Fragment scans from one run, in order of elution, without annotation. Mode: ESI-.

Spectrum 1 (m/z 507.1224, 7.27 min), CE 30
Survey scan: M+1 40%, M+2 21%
{64.304, 248}, {69.570, 275}, {71.274, 252}, {86.190, 265}, {88.368, 259}, {137.430, 276}, {177.400, 302}, {461.100, 812}, {462.102, 1000}

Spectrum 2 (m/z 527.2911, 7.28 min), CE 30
{116.929, 192}, {127.037, 19}, {155.001, 19}, {373.217, 20}, {391.169, 36}, {391.186, 18}, {391.235, 1000}, {392.237, 165}, {393.231, 33}, {394.238, 63}, {433.264, 39}, {463.276, 30}, {465.256, 49}, {481.286, 64}

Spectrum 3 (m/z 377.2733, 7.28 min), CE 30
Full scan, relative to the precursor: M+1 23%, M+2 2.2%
{108.361, 962}, {133.649, 1000}

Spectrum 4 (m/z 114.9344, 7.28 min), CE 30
{97.931, 25}, {114.934, 1000}

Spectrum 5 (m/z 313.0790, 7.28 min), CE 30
{54.964, 24}, {74.991, 45}, {91.022, 1000}, {297.046, 38}

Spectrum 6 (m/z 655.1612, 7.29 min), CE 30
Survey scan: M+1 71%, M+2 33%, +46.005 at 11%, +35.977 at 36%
{73.095, 61}, {91.023, 155}, {118.016, 52}, {144.191, 57}, {165.042, 76}, {255.234, 164}, {267.233, 134}, {284.262, 67}, {309.317, 251}, {354.339, 124}, {355.322, 488}, {356.325, 83}, {388.968, 625}, {389.968, 831}, {390.966, 1000}, {391.965, 57}, {398.364, 362}, {399.366, 80}, {410.366, 255}, {503.057, 108}, {504.059, 244}, {505.053, 410}, {523.239, 64}, {608.560, 90}

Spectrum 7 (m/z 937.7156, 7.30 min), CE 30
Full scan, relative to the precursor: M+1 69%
{99.926, 54}, {100.934, 146}, {114.935, 22}, {116.929, 1000}, {117.929, 61}, {144.924, 36}, {241.218, 118}, {255.233, 56}, {269.249, 105}, {277.218, 33}, {279.234, 194}, {280.237, 46}, {281.247, 27}, {283.266, 21}, {375.234, 25}, {397.135, 31}, {426.399, 24}, {526.185, 157}, {527.185, 24}, {540.205, 72}, {541.112, 27}, {541.210, 220}, {542.215, 43}, {583.300, 41}, {612.224, 58}, {613.230, 31}, {626.252, 25}, {627.257, 80}, {680.622, 29}, {741.345, 21}, {748.457, 26}, {749.458, 58}, {750.460, 23}, {767.465, 50}, {901.501, 24}, {919.524, 21}

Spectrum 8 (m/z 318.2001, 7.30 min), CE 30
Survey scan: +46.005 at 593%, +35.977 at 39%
{50.074, 15}, {87.077, 14}, {116.929, 101}, {117.929, 56}, {156.892, 14}, {216.854, 19}, {217.854, 20}, {233.104, 259}, {234.106, 103}, {259.120, 629}, {259.155, 28}, {260.122, 278}, {261.116, 31}, {300.778, 31}, {301.167, 129}, {302.168, 75}, {315.086, 17}, {318.200, 1000}

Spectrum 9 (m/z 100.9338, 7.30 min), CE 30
{73.030, 17}, {78.896, 8}, {100.934, 1000}

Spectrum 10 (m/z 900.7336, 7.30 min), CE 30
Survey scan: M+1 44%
{96.961, 39}, {100.084, 43}, {114.934, 8}, {116.929, 29}, {241.217, 6}, {255.234, 8}, {529.394, 80}, {530.398, 9}, {749.445, 7}, {750.453, 17}, {840.717, 23}, {900.736, 1000}

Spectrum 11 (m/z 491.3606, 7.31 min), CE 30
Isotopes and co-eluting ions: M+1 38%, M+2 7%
{75.106, 10}, {175.115, 13}, {433.264, 1000}, {434.268, 124}

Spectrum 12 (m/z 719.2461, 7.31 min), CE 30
{78.959, 19}, {99.926, 15}, {116.929, 519}, {117.929, 22}, {152.996, 115}, {171.007, 44}, {227.034, 19}, {227.202, 77}, {239.202, 91}, {241.218, 199}, {253.218, 1000}, {254.222, 53}, {255.233, 483}, {256.235, 19}, {267.233, 103}, {269.249, 56}, {281.249, 45}, {391.225, 10}, {465.261, 17}, {483.272, 26}, {541.249, 15}, {583.298, 14}, {628.526, 26}, {629.526, 11}, {673.557, 17}, {682.631, 14}

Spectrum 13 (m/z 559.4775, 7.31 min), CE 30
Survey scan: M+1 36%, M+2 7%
{227.202, 1000}, {228.206, 52}, {391.235, 35}

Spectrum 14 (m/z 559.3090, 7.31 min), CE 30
{227.202, 1000}, {228.205, 29}, {391.234, 29}

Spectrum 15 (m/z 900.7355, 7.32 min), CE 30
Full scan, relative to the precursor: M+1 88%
{96.960, 35}, {100.084, 42}, {114.934, 7}, {116.929, 26}, {255.234, 5}, {529.394, 79}, {530.398, 9}, {749.456, 6}, {750.463, 20}, {768.474, 6}, {840.712, 19}, {900.737, 1000}

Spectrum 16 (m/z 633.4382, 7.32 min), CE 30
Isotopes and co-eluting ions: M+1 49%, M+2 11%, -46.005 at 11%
{175.040, 664}, {176.043, 26}, {193.049, 56}, {227.200, 35}, {241.216, 17}, {255.231, 20}, {326.657, 13}, {383.354, 65}, {463.093, 50}, {464.090, 17}, {473.396, 38}, {527.369, 37}, {541.391, 404}, {542.388, 51}, {545.381, 24}, {559.401, 1000}, {560.405, 135}, {587.296, 29}, {618.419, 109}, {619.413, 17}, {633.432, 581}

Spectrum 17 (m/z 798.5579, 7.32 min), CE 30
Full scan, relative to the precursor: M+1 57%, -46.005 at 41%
{99.926, 35}, {114.934, 26}, {116.929, 1000}, {117.929, 54}, {134.895, 38}, {168.043, 32}, {178.884, 13}, {196.894, 10}

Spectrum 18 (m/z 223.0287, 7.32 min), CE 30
{222.160, 5}, {222.954, 6}, {222.971, 8}, {223.029, 1000}, {223.075, 7}, {223.086, 7}, {223.123, 5}

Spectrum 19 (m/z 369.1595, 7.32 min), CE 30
{80.090, 354}, {168.990, 1000}, {316.818, 365}, {323.334, 749}, {346.089, 338}

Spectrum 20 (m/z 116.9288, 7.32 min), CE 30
{99.926, 22}, {116.929, 1000}

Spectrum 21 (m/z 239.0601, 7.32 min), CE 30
{91.022, 59}, {195.140, 15}, {223.029, 1000}, {224.029, 67}

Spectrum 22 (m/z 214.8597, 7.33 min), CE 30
{68.033, 29}, {114.934, 178}, {116.929, 220}, {134.007, 55}, {197.857, 1000}, {198.857, 47}, {214.860, 793}

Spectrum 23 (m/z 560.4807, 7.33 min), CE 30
{158.148, 13}, {227.202, 1000}, {227.244, 17}, {228.206, 339}, {228.233, 19}, {229.209, 16}, {353.010, 13}, {383.122, 148}, {391.232, 24}, {392.236, 15}

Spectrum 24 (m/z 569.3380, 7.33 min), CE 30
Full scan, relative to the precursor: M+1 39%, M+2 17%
{66.055, 14}, {120.020, 16}, {391.235, 633}, {392.237, 1000}, {393.235, 952}, {394.237, 49}, {402.036, 20}, {411.247, 17}, {506.316, 25}, {507.322, 49}, {524.329, 44}, {525.333, 58}

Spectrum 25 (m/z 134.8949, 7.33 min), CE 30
{102.930, 5}, {134.895, 1000}

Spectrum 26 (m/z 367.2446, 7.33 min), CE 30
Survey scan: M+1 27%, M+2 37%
{74.762, 939}, {181.797, 945}, {277.038, 1000}

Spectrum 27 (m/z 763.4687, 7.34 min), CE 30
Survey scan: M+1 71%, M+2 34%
{99.926, 21}, {114.935, 21}, {116.929, 1000}, {117.929, 50}, {135.864, 16}, {227.204, 25}, {255.234, 50}, {269.249, 24}, {303.234, 18}, {373.061, 17}, {463.001, 19}, {504.058, 18}, {554.518, 44}, {555.520, 33}, {583.296, 25}, {584.300, 34}, {585.296, 99}, {627.523, 332}, {627.653, 21}, {628.524, 59}, {629.527, 40}, {630.524, 56}, {701.552, 22}, {717.579, 26}

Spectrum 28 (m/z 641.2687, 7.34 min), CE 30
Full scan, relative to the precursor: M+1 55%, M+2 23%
{99.926, 23}, {114.935, 15}, {116.929, 1000}, {117.929, 46}, {463.097, 16}, {463.274, 272}, {464.276, 23}, {470.214, 26}, {471.211, 32}, {505.321, 243}, {506.324, 39}, {507.323, 19}, {508.323, 40}, {509.323, 12}, {579.342, 20}, {584.298, 11}, {595.374, 18}

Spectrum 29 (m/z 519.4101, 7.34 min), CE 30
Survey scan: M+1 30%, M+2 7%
{96.960, 21}, {341.074, 19}, {383.121, 7}, {519.410, 1000}

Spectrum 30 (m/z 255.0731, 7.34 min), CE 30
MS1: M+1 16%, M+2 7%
{78.263, 916}, {148.035, 1000}, {178.318, 885}

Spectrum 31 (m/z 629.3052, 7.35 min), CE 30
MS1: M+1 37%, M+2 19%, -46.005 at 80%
{116.929, 10}, {269.036, 14}, {328.998, 13}, {347.010, 10}, {392.384, 10}, {451.196, 18}, {453.166, 16}, {461.014, 14}, {461.099, 457}, {462.099, 80}, {575.182, 57}, {582.553, 18}, {583.177, 21}, {583.299, 1000}, {584.301, 202}

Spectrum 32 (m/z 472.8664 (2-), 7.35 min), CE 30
{100.041, 53}, {100.084, 13}, {208.976, 12}, {267.270, 82}, {296.298, 14}, {304.965, 12}, {311.030, 15}, {322.312, 105}, {323.315, 16}, {325.044, 14}, {328.324, 33}, {338.307, 36}, {341.074, 440}, {347.010, 15}, {370.333, 312}, {371.334, 56}, {383.121, 173}, {386.329, 13}, {449.862, 16}, {529.394, 1000}, {530.398, 234}, {531.408, 111}, {557.428, 38}, {558.432, 23}, {559.434, 14}, {573.419, 58}, {574.422, 34}, {575.427, 13}, {585.455, 28}, {586.457, 20}, {898.747, 20}, {899.746, 16}, {900.736, 483}, {901.519, 14}, {901.739, 228}, {902.744, 79}

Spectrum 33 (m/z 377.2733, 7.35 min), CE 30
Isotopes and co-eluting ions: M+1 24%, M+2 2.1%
{111.539, 953}, {117.368, 810}, {151.590, 772}, {245.375, 1000}

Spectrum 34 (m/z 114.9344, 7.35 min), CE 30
{97.932, 23}, {114.934, 1000}

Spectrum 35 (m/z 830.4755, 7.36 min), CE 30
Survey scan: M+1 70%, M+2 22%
{99.926, 44}, {114.934, 24}, {116.929, 1000}, {117.929, 47}, {168.044, 20}, {196.895, 18}, {279.233, 187}, {280.236, 15}, {281.249, 149}, {282.251, 10}, {283.265, 79}, {508.345, 12}, {511.171, 12}, {512.171, 13}, {770.427, 17}, {771.647, 40}

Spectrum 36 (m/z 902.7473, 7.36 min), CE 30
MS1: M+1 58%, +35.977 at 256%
{96.960, 37}, {99.926, 12}, {114.934, 19}, {116.929, 221}, {117.929, 14}, {529.389, 19}, {530.398, 36}, {531.405, 29}, {646.536, 6}, {840.707, 30}, {841.718, 46}, {842.717, 7}, {859.729, 9}, {902.746, 1000}

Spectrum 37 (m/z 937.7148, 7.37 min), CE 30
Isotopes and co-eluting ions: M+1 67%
{99.926, 59}, {100.934, 140}, {101.025, 20}, {114.934, 29}, {116.929, 1000}, {117.929, 46}, {144.924, 24}, {161.046, 23}, {235.083, 34}, {241.218, 184}, {253.217, 20}, {255.234, 48}, {269.249, 142}, {277.218, 65}, {279.233, 189}, {280.237, 36}, {281.250, 45}, {299.257, 24}, {397.139, 62}, {526.189, 115}, {527.194, 29}, {540.207, 63}, {541.210, 171}, {542.216, 35}, {583.300, 46}, {612.227, 67}, {613.230, 44}, {626.259, 54}, {627.253, 78}, {680.614, 26}, {749.451, 62}, {750.464, 24}, {751.457, 24}, {767.469, 29}, {891.613, 53}, {919.512, 34}

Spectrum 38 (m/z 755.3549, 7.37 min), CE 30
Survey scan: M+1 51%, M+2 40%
{99.926, 38}, {104.875, 30}, {116.929, 1000}, {117.929, 58}, {152.996, 237}, {255.232, 38}, {277.219, 34}, {279.234, 254}, {281.250, 48}, {309.283, 42}, {339.327, 507}, {340.333, 99}, {423.420, 162}, {475.323, 38}, {493.332, 42}, {583.301, 40}, {584.304, 128}, {585.298, 151}, {586.299, 90}, {587.298, 45}

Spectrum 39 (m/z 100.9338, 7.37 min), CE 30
{73.030, 10}, {100.934, 1000}

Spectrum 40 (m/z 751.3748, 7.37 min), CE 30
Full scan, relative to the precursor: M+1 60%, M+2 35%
{116.929, 198}, {119.035, 19}, {269.249, 34}, {270.253, 27}, {279.236, 22}, {303.233, 67}, {304.237, 32}, {391.234, 74}, {448.391, 25}, {466.405, 77}, {583.299, 1000}, {583.418, 23}, {584.301, 172}, {619.403, 21}, {697.383, 119}, {698.403, 20}, {705.500, 205}, {706.504, 26}

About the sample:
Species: Thermus thermophilus
Instrument: Thermo Orbitrap Exploris 120
Group: thermophile
Material: sterilized milk culture
Method: negative ion mode
Strain: isolate AR1
Treatment: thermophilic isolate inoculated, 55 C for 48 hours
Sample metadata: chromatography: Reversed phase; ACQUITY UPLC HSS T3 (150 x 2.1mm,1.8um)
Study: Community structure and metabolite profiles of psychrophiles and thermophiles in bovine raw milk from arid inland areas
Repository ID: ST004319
